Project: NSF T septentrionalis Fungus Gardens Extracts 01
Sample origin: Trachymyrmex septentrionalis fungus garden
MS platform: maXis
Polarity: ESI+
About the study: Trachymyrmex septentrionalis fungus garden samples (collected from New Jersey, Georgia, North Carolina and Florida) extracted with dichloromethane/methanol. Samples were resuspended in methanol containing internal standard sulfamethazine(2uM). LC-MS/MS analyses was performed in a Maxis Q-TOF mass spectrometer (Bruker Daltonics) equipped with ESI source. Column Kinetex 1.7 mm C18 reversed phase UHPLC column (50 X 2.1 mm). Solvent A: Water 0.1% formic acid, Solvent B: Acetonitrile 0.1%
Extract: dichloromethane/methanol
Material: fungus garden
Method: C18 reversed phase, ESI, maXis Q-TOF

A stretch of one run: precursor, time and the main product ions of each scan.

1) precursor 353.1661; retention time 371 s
| mz | Abundance |
| :-: | :-: |
| 353.1647 | 100 |
| 335.1523 | 46 |
| 336.1629 | 23 |
| 317.1367 | 15 |
| 304.0658 | 14 |
| 260.1078 | 13 |
| 337.1665 | 11 |
| 316.2588 | 11 |
| 271.2737 | 10 |
| 293.0612 | 10 |
| 297.0360 | 10 |
| 308.2958 | 9 |
| 298.1031 | 9 |
| 201.1299 | 9 |

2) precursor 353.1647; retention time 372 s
| mz | Abundance |
| :-: | :-: |
| 353.1664 | 100 |
| 335.1507 | 58 |
| 317.1415 | 45 |
| 262.9857 | 22 |
| 336.1561 | 19 |
| 202.1142 | 18 |
| 297.1113 | 15 |
| 306.2943 | 13 |
| 276.9498 | 13 |
| 316.2630 | 12 |
| 250.0311 | 12 |
| 235.0457 | 11 |
| 273.1746 | 11 |
| 313.8600 | 11 |

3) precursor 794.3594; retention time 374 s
| mz | Abundance |
| :-: | :-: |
| 794.3565 | 100 |
| 734.3315 | 35 |
| 674.3146 | 16 |
| 584.3860 | 10 |
| 791.0042 | 10 |
| 297.1866 | 10 |
| 736.3472 | 10 |
| 735.3384 | 9 |
| 351.0402 | 9 |
| 385.1959 | 8 |
| 459.1875 | 8 |
| 692.3992 | 8 |
| 452.1033 | 7 |
| 358.0387 | 7 |

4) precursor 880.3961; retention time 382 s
| mz | Abundance |
| :-: | :-: |
| 880.3905 | 100 |
| 398.9546 | 14 |
| 551.5556 | 11 |
| 349.0155 | 11 |
| 820.3864 | 11 |
| 185.0463 | 10 |
| 517.9039 | 10 |
| 850.4074 | 10 |
| 729.0416 | 9 |
| 822.3629 | 9 |
| 691.0310 | 9 |
| 337.1310 | 8 |
| 508.1414 | 8 |
| 438.2682 | 8 |

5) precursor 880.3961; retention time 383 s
| mz | Abundance |
| :-: | :-: |
| 880.3976 | 100 |
| 820.3698 | 15 |
| 263.1822 | 14 |
| 583.0551 | 14 |
| 821.3782 | 13 |
| 800.0041 | 12 |
| 806.3027 | 12 |
| 277.0931 | 11 |
| 324.2041 | 11 |
| 225.1463 | 10 |
| 193.0181 | 9 |
| 256.1764 | 9 |
| 704.7669 | 9 |
| 518.5866 | 9 |

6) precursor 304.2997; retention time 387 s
| mz | Abundance |
| :-: | :-: |
| 212.2372 | 100 |
| 304.2976 | 66 |
| 213.2395 | 18 |
| 302.2466 | 14 |
| 268.0533 | 7 |
| 202.1597 | 4 |
| 218.1134 | 4 |
| 188.1127 | 4 |
| 190.8473 | 4 |
| 260.0869 | 3 |
| 220.1699 | 3 |
| 277.1479 | 3 |
| 257.1809 | 3 |
| 286.0690 | 3 |

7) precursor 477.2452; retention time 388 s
| mz | Abundance |
| :-: | :-: |
| 477.2458 | 100 |
| 397.1768 | 28 |
| 227.1874 | 17 |
| 398.1831 | 17 |
| 294.1245 | 15 |
| 231.0658 | 15 |
| 302.9440 | 13 |
| 310.0735 | 13 |
| 231.0165 | 13 |
| 190.1159 | 12 |
| 310.9717 | 12 |
| 269.1423 | 11 |
| 290.9354 | 10 |
| 286.8802 | 10 |

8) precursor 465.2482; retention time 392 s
| mz | Abundance |
| :-: | :-: |
| 203.9151 | 100 |
| 168.0562 | 75 |
| 367.2635 | 64 |
| 264.9107 | 60 |
| 337.1024 | 57 |
| 411.8177 | 54 |
| 430.0285 | 48 |
| 439.0617 | 48 |
| 298.1430 | 46 |
| 350.3096 | 44 |
| 389.2506 | 44 |
| 397.7949 | 43 |
| 401.0316 | 41 |
| 422.9947 | 41 |

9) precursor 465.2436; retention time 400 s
| mz | Abundance |
| :-: | :-: |
| 465.2442 | 100 |
| 198.9699 | 7 |
| 242.9618 | 6 |
| 409.3142 | 5 |
| 180.1431 | 5 |
| 422.2539 | 4 |
| 361.9843 | 3 |
| 264.9309 | 3 |
| 304.9534 | 3 |
| 204.8898 | 2 |
| 406.9561 | 2 |
| 411.2017 | 2 |
| 429.0116 | 2 |
| 463.2614 | 2 |

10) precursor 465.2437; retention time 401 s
| mz | Abundance |
| :-: | :-: |
| 465.2447 | 100 |
| 355.0807 | 10 |
| 313.1901 | 10 |
| 369.0028 | 6 |
| 198.9619 | 6 |
| 189.1690 | 6 |
| 321.0648 | 6 |
| 302.7250 | 6 |
| 300.0888 | 5 |
| 353.3544 | 5 |
| 381.1790 | 5 |
| 306.2039 | 5 |
| 365.3535 | 5 |
| 409.0836 | 5 |

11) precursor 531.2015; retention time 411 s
| mz | Abundance |
| :-: | :-: |
| 531.2039 | 100 |
| 495.2254 | 77 |
| 496.2293 | 41 |
| 413.1513 | 26 |
| 285.1044 | 22 |
| 497.2324 | 14 |
| 303.1118 | 12 |
| 451.3305 | 11 |
| 451.2217 | 8 |
| 280.1570 | 8 |
| 203.0217 | 7 |
| 267.0840 | 7 |
| 260.1232 | 6 |
| 312.1129 | 6 |

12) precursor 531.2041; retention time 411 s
| mz | Abundance |
| :-: | :-: |
| 495.2303 | 100 |
| 531.2026 | 92 |
| 303.1076 | 39 |
| 496.2293 | 34 |
| 413.1512 | 27 |
| 451.3375 | 26 |
| 285.0986 | 23 |
| 267.0905 | 17 |
| 268.2095 | 15 |
| 360.8712 | 13 |
| 312.2084 | 13 |
| 494.5022 | 12 |
| 214.9096 | 11 |
| 324.2314 | 11 |

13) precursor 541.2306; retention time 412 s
| mz | Abundance |
| :-: | :-: |
| 541.2305 | 100 |
| 495.2367 | 25 |
| 480.2674 | 25 |
| 479.2580 | 22 |
| 385.1877 | 19 |
| 481.2720 | 14 |
| 365.1328 | 13 |
| 249.0909 | 13 |
| 425.0872 | 11 |
| 368.2460 | 11 |
| 173.1021 | 9 |
| 227.1382 | 8 |
| 193.0972 | 8 |
| 263.1447 | 8 |

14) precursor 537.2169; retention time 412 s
| mz | Abundance |
| :-: | :-: |
| 479.2557 | 100 |
| 480.2654 | 19 |
| 286.1473 | 10 |
| 339.0205 | 9 |
| 248.1168 | 8 |
| 348.1024 | 8 |
| 269.1695 | 7 |
| 325.2336 | 7 |
| 534.1880 | 7 |
| 451.3431 | 6 |
| 353.2242 | 6 |
| 243.0735 | 6 |
| 367.1615 | 6 |
| 172.0432 | 6 |

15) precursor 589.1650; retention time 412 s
| mz | Abundance |
| :-: | :-: |
| 531.2032 | 100 |
| 533.2009 | 30 |
| 365.1345 | 28 |
| 532.1978 | 23 |
| 495.2326 | 21 |
| 496.2365 | 20 |
| 469.2392 | 13 |
| 513.2039 | 13 |
| 531.3074 | 13 |
| 410.2081 | 13 |
| 491.0983 | 12 |
| 374.8903 | 12 |
| 316.8005 | 11 |
| 337.9510 | 10 |

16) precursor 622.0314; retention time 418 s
| mz | Abundance |
| :-: | :-: |
| 622.0314 | 100 |
| 307.1586 | 12 |
| 455.9955 | 11 |
| 393.9604 | 10 |
| 424.8586 | 10 |
| 366.3748 | 10 |
| 416.6623 | 10 |
| 247.0795 | 9 |
| 397.9993 | 9 |
| 521.1533 | 9 |
| 215.0898 | 9 |
| 373.7665 | 9 |
| 380.7693 | 9 |
| 373.0930 | 9 |

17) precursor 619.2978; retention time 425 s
| mz | Abundance |
| :-: | :-: |
| 619.2977 | 100 |
| 404.1818 | 4 |
| 540.0046 | 3 |
| 575.3103 | 3 |
| 225.1053 | 2 |
| 415.9745 | 2 |
| 247.2131 | 2 |
| 538.0150 | 2 |
| 426.8345 | 2 |
| 293.0580 | 2 |
| 396.9803 | 2 |
| 290.6913 | 2 |
| 391.7426 | 2 |
| 385.1722 | 2 |

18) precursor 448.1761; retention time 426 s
| mz | Abundance |
| :-: | :-: |
| 404.1901 | 100 |
| 197.0791 | 21 |
| 247.2092 | 18 |
| 265.1542 | 17 |
| 446.4372 | 17 |
| 299.1282 | 17 |
| 364.9854 | 17 |
| 405.1909 | 16 |
| 205.1015 | 15 |
| 285.1855 | 14 |
| 356.0778 | 14 |
| 277.0955 | 13 |
| 299.9593 | 13 |
| 357.1737 | 13 |

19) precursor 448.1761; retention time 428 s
| mz | Abundance |
| :-: | :-: |
| 404.1873 | 100 |
| 405.1835 | 29 |
| 448.1751 | 25 |
| 232.0362 | 19 |
| 330.0161 | 11 |
| 271.0929 | 9 |
| 377.1291 | 9 |
| 404.2967 | 9 |
| 171.0643 | 9 |
| 225.1297 | 9 |
| 405.2401 | 9 |
| 281.1731 | 8 |
| 239.1554 | 8 |
| 258.8051 | 7 |

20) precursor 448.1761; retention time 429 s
| mz | Abundance |
| :-: | :-: |
| 404.1849 | 100 |
| 448.1735 | 97 |
| 405.1868 | 21 |
| 180.0712 | 17 |
| 406.2003 | 16 |
| 232.0331 | 13 |
| 241.1128 | 11 |
| 390.1266 | 11 |
| 171.0695 | 10 |
| 230.9516 | 10 |
| 404.2425 | 10 |
| 300.1085 | 10 |
| 354.1672 | 10 |
| 382.2046 | 10 |

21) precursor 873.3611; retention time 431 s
| mz | Abundance |
| :-: | :-: |
| 448.1755 | 100 |
| 449.1786 | 22 |
| 404.1855 | 12 |
| 450.1729 | 6 |
| 405.1907 | 2 |

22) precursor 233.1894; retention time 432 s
| mz | Abundance |
| :-: | :-: |
| 217.1609 | 100 |
| 233.1920 | 97 |
| 218.1609 | 23 |
| 216.1348 | 14 |
| 187.1191 | 14 |
| 175.1069 | 13 |
| 179.1115 | 11 |
| 203.0279 | 10 |
| 201.1199 | 10 |
| 173.1395 | 10 |
| 179.1449 | 8 |
| 219.1612 | 4 |

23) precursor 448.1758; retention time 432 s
| mz | Abundance |
| :-: | :-: |
| 448.1775 | 100 |
| 404.1862 | 94 |
| 405.1850 | 18 |
| 406.1819 | 7 |
| 232.0468 | 6 |
| 406.2248 | 2 |
| 217.1152 | 2 |
| 325.2179 | 2 |
| 328.2442 | 2 |
| 357.1733 | 2 |
| 416.1951 | 2 |
| 407.2178 | 2 |
| 185.1328 | 2 |
| 255.2294 | 2 |

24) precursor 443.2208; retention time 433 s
| mz | Abundance |
| :-: | :-: |
| 228.0665 | 100 |
| 272.0631 | 91 |
| 382.2000 | 61 |
| 210.0573 | 54 |
| 383.2080 | 26 |
| 273.0601 | 20 |
| 256.0652 | 15 |
| 228.1208 | 13 |
| 384.1913 | 13 |
| 198.0685 | 12 |
| 255.1760 | 12 |
| 243.1172 | 11 |
| 208.1265 | 10 |
| 375.1798 | 10 |

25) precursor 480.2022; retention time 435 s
| mz | Abundance |
| :-: | :-: |
| 404.1894 | 100 |
| 228.0689 | 32 |
| 382.2061 | 24 |
| 480.1989 | 22 |
| 357.1750 | 20 |
| 232.0400 | 16 |
| 405.1886 | 15 |
| 375.1884 | 12 |
| 358.1746 | 10 |
| 196.0950 | 9 |
| 299.1926 | 8 |
| 338.1999 | 8 |
| 298.1304 | 7 |
| 181.1749 | 7 |

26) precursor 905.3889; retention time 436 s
| mz | Abundance |
| :-: | :-: |
| 480.1980 | 100 |
| 404.1846 | 90 |
| 448.1781 | 64 |
| 481.2022 | 25 |
| 382.2028 | 21 |
| 449.1771 | 15 |
| 482.1862 | 13 |
| 405.1998 | 13 |
| 797.2579 | 11 |
| 228.0743 | 10 |
| 364.1939 | 10 |
| 575.5131 | 9 |
| 450.1653 | 8 |
| 589.2264 | 8 |

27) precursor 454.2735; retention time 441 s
| mz | Abundance |
| :-: | :-: |
| 239.1428 | 100 |
| 240.1516 | 20 |
| 238.0946 | 11 |
| 235.1464 | 11 |
| 258.2292 | 9 |
| 435.1302 | 8 |
| 375.1884 | 8 |
| 265.1344 | 7 |
| 393.1917 | 7 |
| 352.3216 | 7 |
| 448.1530 | 7 |
| 436.2292 | 6 |
| 321.0822 | 6 |
| 255.1229 | 6 |

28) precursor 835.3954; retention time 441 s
| mz | Abundance |
| :-: | :-: |
| 835.4027 | 100 |
| 808.0015 | 8 |
| 287.1826 | 7 |
| 612.8446 | 5 |
| 616.3756 | 5 |
| 331.1713 | 5 |
| 260.0973 | 4 |
| 594.2075 | 4 |
| 538.4852 | 4 |
| 669.0500 | 4 |
| 682.3059 | 4 |
| 736.0780 | 4 |
| 525.1003 | 4 |
| 751.7987 | 4 |

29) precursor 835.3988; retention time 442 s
| mz | Abundance |
| :-: | :-: |
| 835.3942 | 100 |
| 283.2654 | 20 |
| 780.8378 | 8 |
| 537.4832 | 6 |
| 796.4063 | 6 |
| 296.2503 | 5 |
| 335.2022 | 5 |
| 679.1611 | 5 |
| 361.1545 | 5 |
| 390.7076 | 5 |
| 284.2618 | 5 |
| 299.0665 | 5 |
| 481.2057 | 5 |
| 575.4969 | 5 |

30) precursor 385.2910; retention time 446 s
| mz | Abundance |
| :-: | :-: |
| 385.2941 | 100 |
| 341.1232 | 31 |
| 324.3263 | 29 |
| 359.1353 | 27 |
| 191.1395 | 24 |
| 254.1398 | 21 |
| 360.1396 | 20 |
| 225.1631 | 19 |
| 207.1081 | 18 |
| 311.2920 | 13 |
| 265.1302 | 13 |
| 319.2226 | 13 |
| 283.1503 | 12 |
| 342.1238 | 12 |

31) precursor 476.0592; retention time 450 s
| mz | Abundance |
| :-: | :-: |
| 246.0815 | 100 |
| 231.0580 | 46 |
| 245.0758 | 25 |
| 203.0636 | 23 |
| 277.0467 | 14 |
| 232.0654 | 13 |
| 247.0857 | 10 |
| 248.0721 | 9 |
| 276.0945 | 8 |
| 233.0746 | 7 |
| 277.0979 | 6 |
| 262.0702 | 5 |
| 217.0472 | 5 |
| 309.0664 | 4 |

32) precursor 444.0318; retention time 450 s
| mz | Abundance |
| :-: | :-: |
| 341.3209 | 100 |
| 191.1400 | 77 |
| 214.8936 | 75 |
| 246.0837 | 70 |
| 207.1463 | 68 |
| 411.2040 | 63 |
| 441.1811 | 56 |
| 217.0078 | 52 |
| 182.1256 | 48 |
| 325.2497 | 48 |
| 284.2621 | 46 |
| 385.2430 | 46 |
| 300.1866 | 44 |
| 399.1524 | 38 |

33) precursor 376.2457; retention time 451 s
| mz | Abundance |
| :-: | :-: |
| 376.2409 | 100 |
| 264.1208 | 20 |
| 316.2255 | 20 |
| 343.2201 | 20 |
| 204.0970 | 16 |
| 228.1096 | 14 |
| 279.0247 | 14 |
| 313.2246 | 14 |
| 303.0863 | 13 |
| 327.2215 | 13 |
| 196.1809 | 13 |
| 359.2016 | 12 |
| 368.3598 | 11 |
| 305.1860 | 10 |

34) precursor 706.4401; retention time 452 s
| mz | Abundance |
| :-: | :-: |
| 706.4454 | 100 |
| 283.2635 | 23 |
| 688.4345 | 19 |
| 583.4331 | 16 |
| 309.2757 | 11 |
| 630.3945 | 9 |
| 443.7816 | 9 |
| 376.2500 | 8 |
| 689.4327 | 8 |
| 225.8129 | 7 |
| 247.2342 | 6 |
| 648.4341 | 6 |
| 647.4116 | 6 |
| 184.0732 | 6 |

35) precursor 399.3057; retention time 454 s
| mz | Abundance |
| :-: | :-: |
| 399.3083 | 100 |
| 343.2151 | 19 |
| 187.1501 | 8 |
| 355.1599 | 7 |
| 177.1247 | 6 |
| 359.1999 | 6 |
| 379.9914 | 6 |
| 397.1716 | 6 |
| 397.3758 | 6 |
| 205.1911 | 5 |
| 315.1316 | 5 |
| 341.1970 | 5 |
| 203.1359 | 5 |
| 325.1348 | 5 |

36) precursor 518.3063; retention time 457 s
| mz | Abundance |
| :-: | :-: |
| 414.2432 | 100 |
| 310.1750 | 28 |
| 188.1478 | 22 |
| 228.1143 | 17 |
| 350.2187 | 17 |
| 209.1037 | 16 |
| 391.1967 | 16 |
| 228.2260 | 16 |
| 383.1786 | 16 |
| 449.1999 | 15 |
| 419.1408 | 14 |
| 260.8580 | 13 |
| 369.2637 | 13 |
| 457.2277 | 12 |

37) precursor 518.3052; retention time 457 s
| mz | Abundance |
| :-: | :-: |
| 414.2433 | 100 |
| 310.1759 | 69 |
| 188.1447 | 40 |
| 228.0978 | 22 |
| 311.1744 | 19 |
| 357.1584 | 18 |
| 368.4546 | 16 |
| 400.2701 | 15 |
| 308.9021 | 14 |
| 234.9006 | 13 |
| 255.1215 | 13 |
| 462.2908 | 13 |
| 415.3096 | 12 |
| 373.2686 | 12 |

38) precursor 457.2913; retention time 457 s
| mz | Abundance |
| :-: | :-: |
| 457.2885 | 100 |
| 226.1463 | 23 |
| 190.1250 | 18 |
| 180.1402 | 12 |
| 421.1464 | 10 |
| 361.2631 | 9 |
| 228.1809 | 9 |
| 173.1048 | 9 |
| 208.1365 | 8 |
| 189.1603 | 8 |
| 220.1077 | 8 |
| 171.1075 | 8 |
| 305.0040 | 7 |
| 249.1850 | 7 |

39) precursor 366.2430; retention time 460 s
| mz | Abundance |
| :-: | :-: |
| 366.2451 | 100 |
| 291.1718 | 14 |
| 252.2276 | 9 |
| 350.3354 | 7 |
| 325.3136 | 6 |
| 351.2803 | 6 |
| 230.1069 | 4 |
| 199.9593 | 4 |

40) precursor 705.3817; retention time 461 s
| mz | Abundance |
| :-: | :-: |
| 705.3809 | 100 |
| 309.2865 | 6 |
| 635.7956 | 5 |
| 221.1394 | 5 |
| 627.3224 | 5 |
| 419.2208 | 5 |
| 479.2783 | 5 |
| 537.4354 | 5 |
| 283.2801 | 4 |
| 337.1405 | 4 |
| 334.2921 | 4 |
| 471.2397 | 4 |
| 321.0776 | 4 |
| 400.8652 | 4 |

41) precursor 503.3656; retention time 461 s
| mz | Abundance |
| :-: | :-: |
| 416.2679 | 100 |
| 396.7219 | 95 |
| 200.1566 | 85 |
| 236.1245 | 77 |
| 222.0711 | 75 |
| 225.1653 | 75 |
| 489.0270 | 72 |
| 501.4714 | 72 |
| 419.0768 | 57 |
| 274.2170 | 56 |
| 321.0942 | 56 |
| 419.1664 | 51 |
| 251.1291 | 49 |
| 286.1599 | 47 |

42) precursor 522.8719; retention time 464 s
| mz | Abundance |
| :-: | :-: |
| 389.2457 | 100 |
| 520.2686 | 93 |
| 233.1843 | 87 |
| 286.9648 | 83 |
| 328.0981 | 78 |
| 508.3802 | 72 |
| 505.3272 | 66 |
| 348.1943 | 64 |
| 395.4693 | 64 |
| 487.3286 | 61 |
| 256.0244 | 61 |
| 439.2200 | 56 |
| 471.3421 | 56 |
| 475.2014 | 55 |

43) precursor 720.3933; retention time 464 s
| mz | Abundance |
| :-: | :-: |
| 720.3923 | 100 |
| 259.1684 | 18 |
| 660.3694 | 18 |
| 684.4053 | 17 |
| 683.4047 | 17 |
| 682.1794 | 13 |
| 231.1039 | 13 |
| 595.4784 | 12 |
| 665.3603 | 12 |
| 228.1283 | 12 |
| 240.1875 | 12 |
| 661.3696 | 12 |
| 391.2817 | 11 |
| 511.7807 | 11 |

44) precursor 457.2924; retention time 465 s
| mz | Abundance |
| :-: | :-: |
| 457.2910 | 100 |
| 245.1714 | 5 |
| 177.1659 | 4 |
| 318.3142 | 4 |
| 355.3409 | 4 |
| 285.1848 | 4 |
| 290.0633 | 4 |
| 301.1852 | 4 |
| 251.1722 | 4 |
| 442.3445 | 4 |
| 257.0226 | 4 |
| 178.1195 | 3 |
| 397.2896 | 3 |
| 417.1508 | 3 |

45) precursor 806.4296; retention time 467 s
| mz | Abundance |
| :-: | :-: |
| 653.8958 | 100 |
| 284.2077 | 90 |
| 213.1603 | 84 |
| 349.1463 | 81 |
| 686.3925 | 78 |
| 722.9988 | 76 |
| 458.2358 | 73 |
| 519.2560 | 73 |
| 574.8022 | 73 |
| 402.3351 | 68 |
| 647.3774 | 68 |
| 749.3565 | 68 |
| 466.2909 | 65 |
| 313.1110 | 64 |

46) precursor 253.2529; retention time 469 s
| mz | Abundance |
| :-: | :-: |
| 186.1862 | 100 |
| 233.1010 | 76 |
| 200.1974 | 56 |

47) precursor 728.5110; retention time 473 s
| mz | Abundance |
| :-: | :-: |
| 311.2935 | 100 |
| 715.9712 | 84 |
| 492.8318 | 82 |
| 312.2944 | 71 |
| 333.2006 | 71 |
| 259.0685 | 69 |
| 177.0926 | 60 |
| 245.0946 | 59 |
| 505.9973 | 59 |
| 228.1106 | 58 |
| 415.1173 | 56 |
| 505.1473 | 55 |
| 493.1741 | 53 |
| 564.0038 | 53 |

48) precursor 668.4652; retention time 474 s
| mz | Abundance |
| :-: | :-: |
| 650.4558 | 100 |
| 651.4551 | 36 |
| 632.4489 | 35 |
| 633.4440 | 16 |
| 311.2951 | 15 |
| 652.4577 | 13 |
| 634.4597 | 8 |
| 591.4197 | 8 |
| 312.2959 | 6 |
| 191.1872 | 5 |
| 255.0546 | 5 |
| 382.2320 | 4 |
| 509.4260 | 4 |
| 463.2565 | 4 |

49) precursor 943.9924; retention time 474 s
| mz | Abundance |
| :-: | :-: |
| 311.2952 | 100 |
| 312.2967 | 44 |
| 942.3138 | 31 |
| 888.0948 | 25 |
| 869.9668 | 23 |
| 288.1644 | 22 |
| 282.2808 | 21 |
| 712.4214 | 20 |
| 904.2737 | 19 |
| 912.4188 | 18 |
| 768.3482 | 17 |
| 448.2952 | 17 |
| 656.2615 | 17 |
| 922.5102 | 16 |

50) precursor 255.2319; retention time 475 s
| mz | Abundance |
| :-: | :-: |
| 195.0685 | 100 |
| 229.1004 | 72 |
| 200.9264 | 49 |
| 213.0783 | 48 |
| 212.2685 | 33 |

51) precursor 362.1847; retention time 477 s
| mz | Abundance |
| :-: | :-: |
| 303.1156 | 100 |
| 285.1084 | 51 |
| 360.3607 | 50 |
| 298.1633 | 43 |
| 312.1404 | 41 |
| 248.1204 | 31 |
| 202.1097 | 30 |
| 331.0668 | 27 |
| 269.3092 | 25 |
| 306.2124 | 24 |
| 355.1422 | 22 |
| 359.3486 | 20 |
| 340.3264 | 18 |
| 284.2638 | 16 |

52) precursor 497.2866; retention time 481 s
| mz | Abundance |
| :-: | :-: |
| 497.2921 | 100 |
| 495.3376 | 8 |
| 243.9871 | 7 |
| 385.1655 | 7 |
| 481.3303 | 7 |
| 276.9102 | 7 |
| 495.2986 | 7 |
| 337.2081 | 6 |
| 343.2205 | 6 |
| 494.3515 | 6 |
| 375.2571 | 6 |
| 398.3411 | 6 |
| 281.1199 | 6 |
| 463.3500 | 6 |

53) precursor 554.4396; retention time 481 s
| mz | Abundance |
| :-: | :-: |
| 340.3182 | 100 |
| 283.2602 | 25 |
| 189.7785 | 16 |
| 366.3328 | 14 |
| 341.3245 | 13 |
| 284.2628 | 11 |
| 300.2884 | 7 |
| 324.2011 | 7 |
| 304.2593 | 6 |
| 317.1786 | 6 |
| 429.2832 | 6 |
| 311.2945 | 5 |
| 312.2951 | 5 |
| 525.3009 | 5 |

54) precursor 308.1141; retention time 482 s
| mz | Abundance |
| :-: | :-: |
| 308.1109 | 100 |
| 167.9934 | 76 |
| 168.0428 | 12 |
| 306.1598 | 9 |
| 220.0770 | 9 |
| 246.1412 | 9 |
| 276.8730 | 8 |
| 196.1694 | 8 |
| 255.0439 | 7 |
| 191.1818 | 7 |
| 228.2259 | 6 |
| 223.1389 | 6 |
| 196.8606 | 6 |
| 168.9912 | 6 |

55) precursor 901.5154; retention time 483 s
| mz | Abundance |
| :-: | :-: |
| 401.2126 | 100 |
| 229.1463 | 78 |
| 255.1558 | 70 |
| 901.5186 | 70 |
| 629.3473 | 47 |
| 445.2411 | 44 |
| 847.4305 | 39 |
| 673.3796 | 36 |
| 402.2224 | 36 |
| 193.1257 | 34 |
| 483.2918 | 30 |
| 211.1338 | 28 |
| 329.2338 | 24 |
| 421.2498 | 23 |

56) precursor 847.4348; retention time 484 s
| mz | Abundance |
| :-: | :-: |
| 847.4343 | 100 |
| 808.0036 | 3 |
| 728.5134 | 2 |
| 352.1787 | 1 |
| 422.7088 | 1 |
| 515.2875 | 1 |
| 229.1399 | 1 |
| 299.2532 | 1 |
| 213.1317 | 1 |
| 551.5114 | 1 |
| 718.3085 | 1 |
| 498.3857 | 1 |
| 256.9526 | 1 |
| 643.3467 | 1 |

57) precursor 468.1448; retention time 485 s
| mz | Abundance |
| :-: | :-: |
| 364.0851 | 100 |
| 468.1428 | 72 |
| 368.3512 | 29 |
| 365.0859 | 29 |
| 287.1412 | 26 |
| 390.0995 | 22 |
| 311.2948 | 11 |
| 209.0961 | 10 |
| 223.1119 | 8 |
| 286.0327 | 8 |
| 369.3585 | 8 |
| 328.3203 | 7 |
| 222.1090 | 7 |
| 239.1453 | 6 |

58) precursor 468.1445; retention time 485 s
| mz | Abundance |
| :-: | :-: |
| 364.0828 | 100 |
| 468.1425 | 62 |
| 368.3552 | 37 |
| 287.1454 | 17 |
| 369.3510 | 13 |
| 311.2979 | 13 |
| 365.0904 | 12 |
| 390.1037 | 7 |
| 286.0319 | 7 |
| 223.1121 | 7 |
| 260.0222 | 6 |
| 366.0742 | 6 |
| 314.0559 | 5 |
| 437.2638 | 5 |

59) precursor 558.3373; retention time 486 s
| mz | Abundance |
| :-: | :-: |
| 239.1442 | 100 |
| 343.2088 | 55 |
| 240.1479 | 26 |
| 341.3216 | 18 |
| 344.2155 | 11 |
| 367.3709 | 10 |
| 265.1593 | 9 |
| 240.1895 | 7 |
| 290.1166 | 7 |
| 271.1370 | 7 |
| 244.1327 | 6 |
| 290.2188 | 6 |
| 314.1732 | 6 |
| 464.3432 | 6 |

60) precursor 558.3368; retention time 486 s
| mz | Abundance |
| :-: | :-: |
| 239.1447 | 100 |
| 343.2074 | 60 |
| 344.2098 | 26 |
| 240.1461 | 21 |
| 341.3218 | 13 |
| 283.2588 | 8 |
| 524.2401 | 7 |
| 262.1557 | 6 |
| 379.2025 | 6 |
| 367.3324 | 6 |
| 265.1563 | 6 |
| 375.2104 | 6 |
| 555.3915 | 5 |
| 340.4210 | 5 |

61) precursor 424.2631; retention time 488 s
| mz | Abundance |
| :-: | :-: |
| 251.1429 | 100 |
| 329.1875 | 17 |
| 252.1451 | 16 |
| 301.1573 | 11 |
| 223.1105 | 11 |
| 330.1996 | 8 |
| 391.2075 | 8 |
| 225.1261 | 7 |
| 307.1611 | 5 |
| 302.1638 | 5 |
| 349.2770 | 5 |
| 265.0173 | 4 |
| 422.1829 | 4 |
| 169.9918 | 4 |

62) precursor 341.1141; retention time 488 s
| mz | Abundance |
| :-: | :-: |
| 259.0367 | 100 |
| 260.0360 | 37 |
| 226.0554 | 12 |
| 261.0315 | 11 |
| 206.0975 | 9 |
| 218.0968 | 3 |
| 227.0589 | 3 |
| 228.0615 | 3 |
| 185.0954 | 3 |
| 240.2359 | 2 |
| 240.0895 | 2 |
| 181.1036 | 2 |
| 258.1600 | 2 |
| 255.0142 | 2 |

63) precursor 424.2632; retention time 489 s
| mz | Abundance |
| :-: | :-: |
| 251.1433 | 100 |
| 329.1898 | 26 |
| 252.1453 | 25 |
| 223.1092 | 21 |
| 301.1602 | 18 |
| 225.1285 | 12 |
| 330.2014 | 10 |
| 224.1141 | 8 |
| 302.1608 | 7 |
| 232.1028 | 6 |
| 415.2467 | 3 |
| 253.1494 | 3 |
| 193.0829 | 3 |
| 184.0743 | 3 |

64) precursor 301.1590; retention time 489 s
| mz | Abundance |
| :-: | :-: |
| 223.1112 | 100 |
| 301.1580 | 26 |
| 224.1146 | 20 |
| 194.0714 | 14 |
| 195.0788 | 10 |
| 180.0951 | 8 |
| 181.0670 | 6 |
| 179.0864 | 6 |
| 205.1000 | 6 |
| 190.0757 | 5 |
| 177.0720 | 5 |
| 181.1008 | 4 |
| 195.1204 | 4 |
| 189.0723 | 3 |

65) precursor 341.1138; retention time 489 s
| mz | Abundance |
| :-: | :-: |
| 259.0349 | 100 |
| 260.0396 | 26 |
| 226.0676 | 21 |
| 226.0519 | 19 |
| 261.0298 | 12 |
| 190.0735 | 8 |
| 227.0489 | 7 |
| 257.2718 | 6 |
| 166.9842 | 6 |
| 255.1039 | 6 |
| 206.1030 | 6 |
| 308.1386 | 5 |
| 223.1155 | 5 |
| 294.1442 | 5 |

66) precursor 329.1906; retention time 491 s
| mz | Abundance |
| :-: | :-: |
| 251.1405 | 100 |
| 195.1122 | 13 |
| 183.1124 | 13 |
| 192.0878 | 12 |
| 207.0810 | 12 |
| 252.1459 | 12 |
| 200.1445 | 11 |
| 310.3030 | 8 |
| 200.1130 | 7 |

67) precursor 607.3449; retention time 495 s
| mz | Abundance |
| :-: | :-: |
| 607.3422 | 100 |
| 604.3651 | 5 |
| 551.3333 | 5 |
| 388.8789 | 3 |
| 435.1915 | 3 |
| 335.2108 | 3 |
| 398.1829 | 3 |
| 545.2058 | 3 |
| 312.3067 | 3 |
| 392.2363 | 3 |
| 307.2666 | 3 |
| 605.3784 | 3 |
| 320.0271 | 3 |
| 302.1171 | 3 |

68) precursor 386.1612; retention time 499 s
| mz | Abundance |
| :-: | :-: |
| 386.1614 | 100 |
| 260.0205 | 84 |
| 261.0271 | 56 |
| 384.3308 | 25 |
| 182.1558 | 21 |
| 343.2070 | 19 |
| 187.1600 | 15 |
| 307.2057 | 15 |
| 348.9561 | 15 |
| 313.2965 | 14 |
| 262.0158 | 13 |
| 349.3530 | 13 |
| 167.9982 | 13 |
| 325.1982 | 13 |

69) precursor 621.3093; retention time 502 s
| mz | Abundance |
| :-: | :-: |
| 621.3100 | 100 |
| 433.1526 | 25 |
| 565.2513 | 23 |
| 295.0415 | 6 |
| 447.3021 | 6 |
| 594.3069 | 5 |
| 339.1176 | 5 |
| 235.1307 | 5 |
| 509.2417 | 5 |
| 257.0998 | 4 |
| 352.9591 | 4 |
| 539.9974 | 4 |
| 407.0249 | 4 |
| 411.2679 | 4 |

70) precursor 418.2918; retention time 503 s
| mz | Abundance |
| :-: | :-: |
| 418.2911 | 100 |
| 306.1672 | 39 |
| 364.0849 | 31 |
| 307.1698 | 19 |
| 249.1899 | 17 |
| 179.1342 | 16 |
| 195.0631 | 15 |
| 168.0826 | 14 |
| 260.0201 | 13 |
| 372.2358 | 12 |
| 251.1742 | 12 |
| 213.1626 | 12 |
| 198.0993 | 12 |
| 242.9898 | 12 |

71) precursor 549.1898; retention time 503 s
| mz | Abundance |
| :-: | :-: |
| 228.0688 | 100 |
| 395.0564 | 58 |
| 377.0454 | 24 |
| 167.9958 | 21 |
| 168.9964 | 17 |
| 396.0558 | 12 |
| 546.3788 | 10 |
| 545.9874 | 9 |
| 367.3037 | 9 |
| 250.0755 | 8 |
| 194.0672 | 8 |
| 230.0681 | 8 |
| 397.0713 | 8 |
| 306.0232 | 8 |

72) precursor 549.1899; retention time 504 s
| mz | Abundance |
| :-: | :-: |
| 228.0668 | 100 |
| 395.0547 | 89 |
| 377.0417 | 62 |
| 184.0421 | 34 |
| 224.0217 | 21 |
| 355.0998 | 12 |
| 218.1895 | 11 |
| 396.0533 | 11 |
| 229.0742 | 10 |
| 437.2642 | 10 |
| 172.0434 | 9 |
| 233.1103 | 8 |
| 253.1396 | 8 |
| 405.3450 | 8 |

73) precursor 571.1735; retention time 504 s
| mz | Abundance |
| :-: | :-: |
| 571.1711 | 100 |
| 404.1844 | 48 |
| 399.0299 | 18 |
| 405.1996 | 12 |
| 377.0469 | 10 |
| 219.1211 | 10 |
| 188.1477 | 8 |
| 281.1571 | 8 |
| 569.4441 | 8 |
| 206.0081 | 7 |
| 236.1351 | 7 |
| 354.2237 | 6 |
| 232.0614 | 6 |
| 218.1513 | 6 |

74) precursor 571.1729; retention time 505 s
| mz | Abundance |
| :-: | :-: |
| 571.1713 | 100 |
| 216.1393 | 17 |
| 400.0284 | 17 |
| 235.1299 | 15 |
| 286.9299 | 13 |
| 213.0519 | 13 |
| 280.1541 | 11 |
| 407.1986 | 11 |
| 404.1831 | 11 |
| 436.1711 | 11 |
| 399.0421 | 11 |
| 322.1718 | 11 |
| 369.1531 | 10 |
| 462.3911 | 10 |

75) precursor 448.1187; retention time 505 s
| mz | Abundance |
| :-: | :-: |
| 279.9332 | 100 |
| 199.9665 | 24 |
| 201.9655 | 13 |
| 261.9171 | 12 |
| 281.9199 | 9 |
| 280.9381 | 8 |
| 446.3051 | 7 |
| 343.2358 | 6 |
| 174.1409 | 6 |
| 228.9982 | 6 |
| 269.2228 | 6 |
| 282.9381 | 5 |
| 368.3212 | 5 |
| 200.9722 | 4 |

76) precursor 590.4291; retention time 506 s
| mz | Abundance |
| :-: | :-: |
| 587.4124 | 100 |
| 588.4160 | 84 |
| 530.3433 | 33 |
| 588.3643 | 20 |
| 569.5308 | 17 |
| 280.1550 | 15 |
| 530.3951 | 10 |
| 588.6136 | 10 |
| 308.2701 | 9 |
| 479.2114 | 9 |
| 326.1598 | 9 |
| 463.3328 | 8 |
| 247.0994 | 8 |
| 531.3449 | 8 |

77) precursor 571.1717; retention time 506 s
| mz | Abundance |
| :-: | :-: |
| 571.1725 | 100 |
| 399.0265 | 48 |
| 404.1884 | 47 |
| 569.5258 | 36 |
| 313.2048 | 23 |
| 405.1916 | 22 |
| 331.2117 | 20 |
| 377.0427 | 18 |
| 400.0215 | 11 |
| 317.2477 | 8 |
| 378.1472 | 7 |
| 309.2034 | 7 |
| 569.3687 | 7 |
| 184.0357 | 7 |

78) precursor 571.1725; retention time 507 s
| mz | Abundance |
| :-: | :-: |
| 571.1736 | 100 |
| 404.1875 | 47 |
| 399.0251 | 41 |
| 569.5334 | 33 |
| 377.0413 | 18 |
| 331.2135 | 17 |
| 317.2500 | 13 |
| 405.1907 | 13 |
| 313.2092 | 10 |
| 400.0328 | 10 |
| 406.1769 | 9 |
| 333.2488 | 7 |
| 295.1956 | 6 |
| 281.1354 | 6 |

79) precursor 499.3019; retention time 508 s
| mz | Abundance |
| :-: | :-: |
| 499.3034 | 100 |
| 335.2225 | 8 |
| 236.1295 | 4 |
| 343.2022 | 3 |
| 199.9661 | 3 |
| 336.2186 | 3 |
| 234.1131 | 2 |
| 209.1521 | 2 |
| 254.1434 | 2 |
| 244.2197 | 2 |
| 222.0002 | 2 |
| 208.1331 | 2 |
| 330.1761 | 2 |
| 483.0900 | 1 |

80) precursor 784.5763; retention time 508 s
| mz | Abundance |
| :-: | :-: |
| 309.2802 | 100 |
| 730.5220 | 47 |
| 310.2808 | 34 |
| 369.1976 | 12 |
| 340.1415 | 9 |
| 692.3683 | 8 |
| 781.4461 | 8 |
| 184.0827 | 7 |
| 750.5414 | 7 |
| 646.3487 | 7 |
| 208.0052 | 7 |
| 255.1124 | 7 |
| 537.2704 | 7 |
| 665.4091 | 7 |

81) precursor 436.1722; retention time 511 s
| mz | Abundance |
| :-: | :-: |
| 332.1096 | 100 |
| 358.1245 | 39 |
| 359.1300 | 29 |
| 436.1685 | 29 |
| 360.1324 | 20 |
| 256.0646 | 19 |
| 238.0679 | 17 |
| 218.0938 | 16 |
| 223.1094 | 15 |
| 325.1514 | 14 |
| 179.0877 | 14 |
| 208.1217 | 13 |
| 326.3029 | 13 |
| 193.1073 | 13 |

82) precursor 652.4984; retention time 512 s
| mz | Abundance |
| :-: | :-: |
| 309.2771 | 100 |
| 310.2805 | 14 |
| 618.4565 | 12 |
| 636.4757 | 4 |
| 581.2330 | 3 |
| 311.2843 | 3 |
| 620.2877 | 2 |
| 525.1860 | 2 |
| 479.2738 | 2 |
| 359.2178 | 2 |
| 582.2496 | 2 |
| 540.3582 | 2 |
| 620.4559 | 2 |
| 280.2602 | 2 |

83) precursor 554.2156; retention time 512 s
| mz | Abundance |
| :-: | :-: |
| 239.1431 | 100 |
| 299.0628 | 85 |
| 355.0710 | 82 |
| 225.0423 | 69 |
| 285.0100 | 38 |
| 300.0603 | 22 |
| 207.0370 | 21 |
| 316.0854 | 20 |
| 373.0753 | 20 |
| 356.0725 | 18 |
| 303.0173 | 15 |
| 301.0615 | 14 |
| 266.9962 | 13 |
| 554.2078 | 13 |

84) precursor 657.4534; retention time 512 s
| mz | Abundance |
| :-: | :-: |
| 657.4559 | 100 |
| 636.4647 | 7 |
| 619.4895 | 5 |
| 618.4554 | 4 |
| 655.4005 | 4 |
| 482.2143 | 4 |
| 540.2940 | 4 |
| 516.3403 | 4 |
| 217.1050 | 3 |
| 357.2206 | 3 |
| 620.4641 | 3 |
| 582.2632 | 3 |
| 637.4812 | 3 |
| 352.2287 | 3 |

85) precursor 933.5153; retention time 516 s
| mz | Abundance |
| :-: | :-: |
| 933.5160 | 100 |
| 930.8678 | 5 |
| 357.1953 | 5 |
| 407.1493 | 5 |
| 795.2982 | 4 |
| 603.5398 | 4 |
| 354.3104 | 4 |
| 283.2772 | 4 |
| 757.5455 | 4 |
| 247.0589 | 4 |
| 896.4761 | 3 |
| 509.2154 | 3 |
| 793.2161 | 3 |
| 930.5266 | 3 |

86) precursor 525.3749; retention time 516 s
| mz | Abundance |
| :-: | :-: |
| 525.3763 | 100 |
| 523.3231 | 9 |
| 208.1311 | 5 |
| 268.1286 | 5 |
| 264.1158 | 4 |
| 339.1912 | 4 |
| 284.2791 | 4 |
| 327.2319 | 4 |
| 218.1170 | 4 |
| 384.3428 | 4 |
| 263.0450 | 4 |
| 523.2888 | 3 |
| 261.0850 | 3 |
| 237.0101 | 3 |

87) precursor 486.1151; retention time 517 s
| mz | Abundance |
| :-: | :-: |
| 319.1286 | 100 |
| 287.1567 | 80 |
| 263.0687 | 50 |
| 188.0534 | 23 |
| 295.0974 | 17 |
| 340.0446 | 15 |
| 425.0595 | 15 |
| 248.0557 | 14 |
| 231.0974 | 14 |
| 320.1245 | 13 |
| 354.2204 | 13 |
| 384.1049 | 12 |
| 204.0890 | 12 |
| 246.1118 | 12 |

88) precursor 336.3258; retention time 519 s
| mz | Abundance |
| :-: | :-: |
| 336.3289 | 100 |
| 219.2100 | 40 |
| 254.2478 | 39 |
| 182.1490 | 27 |
| 212.2363 | 22 |
| 224.1299 | 11 |
| 255.2547 | 10 |
| 256.2632 | 8 |
| 198.1926 | 7 |
| 220.2387 | 7 |
| 196.1741 | 7 |
| 224.2079 | 7 |
| 253.1805 | 7 |
| 292.0344 | 6 |

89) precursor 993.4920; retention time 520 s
| mz | Abundance |
| :-: | :-: |
| 935.5341 | 100 |
| 936.5350 | 48 |
| 937.5373 | 14 |
| 938.5416 | 3 |
| 939.5295 | 2 |
| 939.5748 | 2 |
| 989.4993 | 2 |
| 355.7169 | 2 |
| 957.5014 | 2 |
| 589.5212 | 1 |
| 563.4908 | 1 |
| 954.3553 | 1 |
| 937.7001 | 1 |
| 960.4586 | 1 |

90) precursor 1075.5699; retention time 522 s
| mz | Abundance |
| :-: | :-: |
| 1075.5710 | 100 |
| 935.5281 | 13 |
| 457.2737 | 9 |
| 504.1105 | 8 |
| 299.2604 | 8 |
| 937.5334 | 8 |
| 544.9252 | 7 |
| 665.3439 | 7 |
| 647.1340 | 7 |
| 353.1913 | 6 |
| 936.5256 | 6 |
| 339.9848 | 6 |
| 523.4678 | 6 |
| 791.4659 | 6 |

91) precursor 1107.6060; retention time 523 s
| mz | Abundance |
| :-: | :-: |
| 1107.6057 | 100 |
| 936.5528 | 18 |
| 655.4433 | 17 |
| 935.5362 | 16 |
| 823.4667 | 14 |
| 585.0050 | 11 |
| 601.4313 | 10 |
| 310.0885 | 9 |
| 551.4902 | 9 |
| 760.4512 | 9 |
| 1021.4022 | 9 |
| 593.3416 | 9 |
| 906.3425 | 8 |
| 555.8228 | 8 |
